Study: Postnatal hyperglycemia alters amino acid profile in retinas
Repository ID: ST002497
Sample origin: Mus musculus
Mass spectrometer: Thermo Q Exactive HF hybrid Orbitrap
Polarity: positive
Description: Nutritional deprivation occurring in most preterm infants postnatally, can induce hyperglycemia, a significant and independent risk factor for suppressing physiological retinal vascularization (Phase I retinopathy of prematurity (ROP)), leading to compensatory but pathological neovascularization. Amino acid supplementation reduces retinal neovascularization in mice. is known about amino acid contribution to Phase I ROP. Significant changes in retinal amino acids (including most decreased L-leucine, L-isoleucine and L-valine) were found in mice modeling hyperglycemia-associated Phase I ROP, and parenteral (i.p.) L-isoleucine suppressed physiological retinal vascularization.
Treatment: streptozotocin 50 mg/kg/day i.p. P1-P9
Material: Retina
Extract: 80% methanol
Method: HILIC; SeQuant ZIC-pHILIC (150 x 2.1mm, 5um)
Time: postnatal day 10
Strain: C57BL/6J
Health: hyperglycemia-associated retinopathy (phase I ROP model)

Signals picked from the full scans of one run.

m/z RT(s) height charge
118.087 252 1.9e5 -
298.188 252 3.7e4 -
277.118 252 3.7e4 -
172.108 253 2.4e5 -
160.116 253 1.7e5 -
152.070 253 4.1e4 -
237.072 253 4.0e4 -
298.192 253 3.9e4 -
174.058 253 3.4e4 -
114.055 254 8.3e4 -
145.014 254 3.9e4 -
72.045 255 1.0e5 -
131.108 255 9.7e4 -
132.078 255 4.7e4 -
193.072 255 4.6e4 -
244.190 255 3.9e4 -
279.093 255 3.3e4 -
243.097 258 8.5e4 -
106.972 258 4.3e4 -
284.331 259 5.7e4 -
261.189 261 5.7e4 -
353.426 261 3.9e4 -
89.087 261 3.6e4 -
327.053 261 3.5e4 -
287.061 262 1.7e5 -
265.079 262 1.6e5 -
154.086 262 7.0e4 -
228.001 262 3.3e4 -
79.042 263 1.8e5 -
628.315 263 4.9e4 -
461.617 263 4.7e4 -
305.215 263 4.5e4 -
81.018 263 4.2e4 -
120.081 263 3.5e4 -
96.045 265 3.0e5 -
98.072 265 2.3e5 -
122.679 265 1.3e5 -
123.433 265 1.1e5 -
101.071 265 9.8e4 -
84.056 265 9.1e4 -
211.119 265 7.0e4 -
113.071 265 6.0e4 -
226.003 265 5.7e4 -
279.250 265 4.2e4 -
226.194 265 3.5e4 -
186.936 265 3.5e4 -
143.081 265 3.4e4 -
157.078 265 3.4e4 -
194.081 266 1.6e5 -
123.431 266 7.8e4 -
122.681 266 7.8e4 -
115.404 266 4.4e4 -
202.118 266 4.3e4 -
226.191 266 4.2e4 -
186.934 266 4.0e4 -
904.764 266 3.5e4 -
123.434 267 9.7e4 -
353.429 267 3.8e4 -
243.055 269 4.6e4 -
78.034 269 3.7e4 -
136.039 270 1.1e5 -
904.780 270 4.4e4 -
476.167 271 6.4e4 -
166.086 271 3.7e4 -
123.105 273 3.6e5 -
123.130 273 1.7e5 -
97.040 273 1.2e5 -
154.097 273 8.4e4 -
222.784 273 7.1e4 -
303.199 273 4.8e4 -
204.069 273 4.7e4 -
127.050 274 2.9e5 -
175.048 274 1.8e5 -
154.050 274 1.2e5 -
177.066 274 8.7e4 -
167.093 274 7.3e4 -
346.926 274 5.6e4 -
230.150 274 4.5e4 -
73.077 275 2.3e5 -
98.072 275 2.3e5 -
101.071 275 1.0e5 -
130.086 276 4.3e5 1
102.055 278 9.1e4 -
282.119 278 6.9e4 -
120.066 279 1.6e5 -
150.058 280 1.7e5 -
258.170 280 7.8e4 -
304.211 281 2.4e5 -
172.097 281 1.1e5 -
344.928 281 1.1e5 -
109.076 281 5.1e4 -
148.076 281 4.5e4 -
188.128 281 4.4e4 -
104.107 281 4.1e4 -
212.033 281 3.4e4 -
302.196 283 2.3e5 -
386.938 283 1.3e5 -
267.958 283 6.1e4 -
157.133 283 5.0e4 -
102.092 283 3.3e4 -
69.045 284 1.9e5 -
150.038 284 1.7e5 1
86.061 284 1.6e5 -
102.038 284 6.2e4 -
388.936 284 6.1e4 -
170.117 284 4.7e4 -
114.055 284 4.5e4 -
246.239 284 4.1e4 -
187.096 284 3.7e4 -
153.100 284 3.4e4 -
98.072 286 2.0e5 -
123.030 286 1.6e5 -
125.082 286 1.2e5 -
110.072 286 8.4e4 -
97.077 286 8.3e4 -
105.043 286 8.1e4 -
131.016 286 7.0e4 -
137.082 286 4.0e4 -
122.072 286 3.8e4 -
205.064 287 3.0e5 -
156.077 287 3.4e4 -
176.037 288 3.5e5 -
149.046 288 2.5e5 1
161.092 288 8.5e4 -
206.048 288 8.2e4 -
85.011 288 6.9e4 -
73.077 288 5.4e4 -
180.044 290 1.3e5 -
115.051 290 5.0e4 -
148.010 290 5.0e4 -
159.014 291 6.8e4 -
203.139 292 3.8e4 -
148.097 294 9.4e4 -
124.087 295 2.6e5 -
98.072 295 2.0e5 -
73.077 295 1.7e5 -
101.071 295 1.0e5 -
170.092 295 9.6e4 -
179.104 295 4.6e4 -
84.045 295 4.5e4 -
193.108 295 4.1e4 -
103.087 295 3.7e4 -
246.241 298 3.9e4 -
265.960 299 1.5e5 -
246.100 300 4.3e4 -
144.927 303 5.3e4 -
87.056 303 4.5e4 -
147.076 303 4.1e4 -
151.061 305 2.5e5 -
252.109 305 4.5e4 -
234.133 306 1.1e5 1
139.050 307 1.8e5 -
230.060 307 1.2e5 1
121.040 307 7.4e4 -
134.081 309 1.6e5 -
106.087 309 4.7e4 -
140.143 309 3.9e4 -
90.056 313 3.8e4 -
313.038 313 3.3e4 -
273.045 314 1.4e5 1
192.069 314 1.3e5 1
99.045 314 3.5e4 -
150.034 316 1.4e5 -
229.082 316 6.2e4 -
142.086 316 4.1e4 -
286.103 317 9.3e4 -
244.154 317 5.9e4 1
218.084 317 5.4e4 -
462.152 317 4.8e4 -
81.034 317 4.5e4 -
271.074 317 3.3e4 -
168.065 320 1.4e5 1
251.064 320 8.2e4 -
204.123 320 7.2e4 -
117.055 320 5.6e4 -
308.085 320 4.6e4 -
204.032 320 3.9e4 -
113.035 321 2.9e5 -
102.055 321 1.5e5 -
154.061 321 5.7e4 -
129.066 321 3.5e4 -
160.133 323 1.3e5 1
124.040 323 5.2e4 -
150.055 323 4.3e4 -
183.101 324 1.1e5 1
113.071 324 9.8e4 -
241.104 324 7.3e4 -
206.081 324 5.2e4 -
232.217 326 9.3e4 -
229.155 327 2.3e5 1
211.996 327 2.2e5 -
268.023 327 1.2e5 -
232.089 327 1.1e5 -
268.180 327 9.3e4 -
269.160 327 8.2e4 -
240.102 329 1.5e5 -
189.123 329 6.0e4 -
401.003 329 3.7e4 -
251.988 330 8.8e4 -
219.080 330 7.0e4 -
253.022 330 5.7e4 -
306.112 330 3.9e4 -
116.071 331 3.4e5 1
225.948 333 2.1e5 -
283.103 333 1.4e5 -
254.102 333 1.3e5 -
156.998 333 1.1e5 -
242.222 333 9.3e4 1
240.142 333 4.5e4 -
146.081 333 4.2e4 -
182.081 333 3.8e4 -
75.056 333 3.8e4 -
218.154 333 3.5e4 -
222.784 334 4.2e4 -
149.023 334 3.9e4 -
312.130 335 5.8e4 -
178.071 335 3.9e4 -
304.915 336 8.0e4 -
173.081 336 7.4e4 -
85.029 336 7.0e4 -
156.102 336 4.0e4 -
224.092 338 2.9e5 1
268.341 338 2.2e5 -
128.071 338 7.1e4 -
100.040 338 7.1e4 -
150.077 338 5.8e4 -
450.055 338 4.3e4 -
164.037 338 4.0e4 -
67.151 339 8.0e4 -
117.066 339 7.9e4 -
268.410 339 5.3e4 -
158.117 339 3.4e4 -
144.102 339 3.4e4 -
302.917 340 1.7e5 -
232.091 340 1.7e5 1
246.079 340 5.5e4 -
295.104 340 5.0e4 -
212.039 340 4.0e4 -
83.047 340 3.8e4 -
267.944 342 2.2e5 -
268.163 342 6.6e4 -
164.056 342 5.0e4 -
106.972 342 4.3e4 -
268.175 343 8.1e4 -
136.076 343 6.4e4 -
279.250 343 5.1e4 -
72.081 343 4.1e4 -
174.112 343 3.9e4 -
115.403 343 3.8e4 -
78.267 343 3.3e4 -
269.024 344 2.0e5 -
194.084 344 7.1e4 -
353.427 344 5.7e4 -
267.572 344 4.8e4 -
100.530 344 4.2e4 -
135.053 344 4.1e4 -
78.267 344 3.5e4 -
268.342 346 3.1e5 -
136.033 346 2.5e5 -
178.053 346 2.2e5 -
230.084 346 1.1e5 -
461.181 346 6.7e4 -
161.165 346 5.0e4 -
202.228 346 4.2e4 -
157.076 346 4.0e4 -
88.356 346 4.0e4 -
103.956 346 3.9e4 -
268.261 347 2.7e5 -
136.090 347 1.6e5 -
237.090 347 1.2e5 -
170.081 347 1.2e5 -
276.107 347 8.2e4 -
236.073 347 7.4e4 -
461.620 347 5.7e4 -
387.069 347 4.8e4 -
186.934 347 4.8e4 -
277.184 348 2.3e5 -
266.893 348 1.5e5 -
269.321 348 1.4e5 -
543.187 348 1.2e5 -
312.068 348 1.1e5 -
557.183 348 1.1e5 -
504.186 348 7.4e4 -
109.051 348 6.8e4 -
73.029 348 4.4e4 -
271.598 350 2.2e5 -
160.062 350 1.5e5 -
293.103 350 1.4e5 -
67.151 350 1.4e5 -
904.773 350 6.6e4 -
565.169 350 6.3e4 -
242.223 350 5.5e4 -
628.311 350 5.2e4 -
494.019 350 4.1e4 -
244.190 350 3.4e4 -
136.090 351 2.9e5 -
119.035 351 2.3e5 -
267.786 351 1.2e5 -
481.187 351 7.7e4 -
628.319 351 6.1e4 -
226.192 351 4.7e4 -
115.404 351 4.5e4 -
122.071 351 3.4e4 -
267.863 352 3.2e5 -
309.130 352 1.7e5 -
268.422 352 1.3e5 -
346.081 352 8.1e4 -
219.134 352 5.7e4 -
133.842 352 4.4e4 -
329.005 352 4.2e4 -
84.057 352 3.9e4 -
157.078 352 3.8e4 -
133.049 352 3.8e4 -
138.068 352 3.7e4 -
83.075 352 3.6e4 -
135.025 352 3.6e4 -
269.314 353 1.1e5 -
178.072 353 1.1e5 -
105.043 353 1.0e5 -
172.152 353 6.7e4 -
179.061 353 6.5e4 -
106.972 353 3.7e4 -
266.901 355 1.1e5 -
134.000 355 9.0e4 -
81.045 355 5.8e4 -
73.029 355 3.8e4 -
135.030 356 3.3e5 -
104.107 356 7.4e4 -
209.041 356 6.7e4 -
268.039 356 5.4e4 -
904.782 356 4.4e4 -
268.263 357 2.6e5 -
269.028 357 2.0e5 -
267.946 357 1.8e5 -
134.056 357 1.2e5 -
99.056 357 1.1e5 -
266.893 357 9.1e4 -
257.113 357 7.4e4 -
198.123 357 4.7e4 -
129.066 357 4.5e4 -
236.073 357 3.9e4 -
175.053 358 3.0e5 -
185.111 358 2.7e5 -
225.948 358 2.0e5 -
268.420 358 1.3e5 -
180.102 358 1.3e5 -
267.798 358 9.0e4 -
135.027 358 8.0e4 -
268.409 358 7.4e4 -
177.991 358 6.3e4 -
130.159 358 4.0e4 -
94.040 358 3.8e4 -
268.501 358 3.5e4 -
100.022 360 6.2e4 -
186.937 360 4.3e4 -
83.075 360 3.6e4 -
91.026 361 4.0e5 -
267.866 361 1.9e5 -
371.081 361 1.6e5 -
140.030 361 8.2e4 -
258.074 361 6.3e4 -
247.111 361 4.9e4 -
93.022 361 3.6e4 -
133.999 362 1.1e5 -
495.201 362 6.8e4 -
200.139 362 6.1e4 -
199.973 362 5.1e4 -
137.031 362 5.0e4 -
97.077 363 7.8e4 -
73.077 363 4.8e4 -
316.150 363 4.1e4 -
223.107 363 3.3e4 -
222.791 365 5.9e4 -
172.133 365 3.5e4 -
220.058 366 2.6e5 -
461.210 366 1.3e5 -
876.320 366 4.3e4 -
136.033 367 3.4e5 1
136.090 367 3.3e5 -
220.176 367 2.4e5 1
274.164 367 2.2e5 1
311.127 367 5.7e4 -
280.133 367 4.0e4 -
184.097 368 1.9e5 1
238.107 368 9.4e4 -
221.115 368 9.0e4 -
258.108 368 8.8e4 -
314.091 368 5.1e4 -
304.074 368 4.6e4 -
227.943 368 3.4e4 -
355.172 370 2.4e5 1
303.925 370 1.4e5 -
242.113 370 1.4e5 1
177.088 370 1.1e5 -
139.050 370 1.0e5 -
304.915 370 6.7e4 -
453.188 370 5.2e4 -
347.149 370 4.6e4 -
234.982 370 3.9e4 -
323.095 370 3.7e4 -
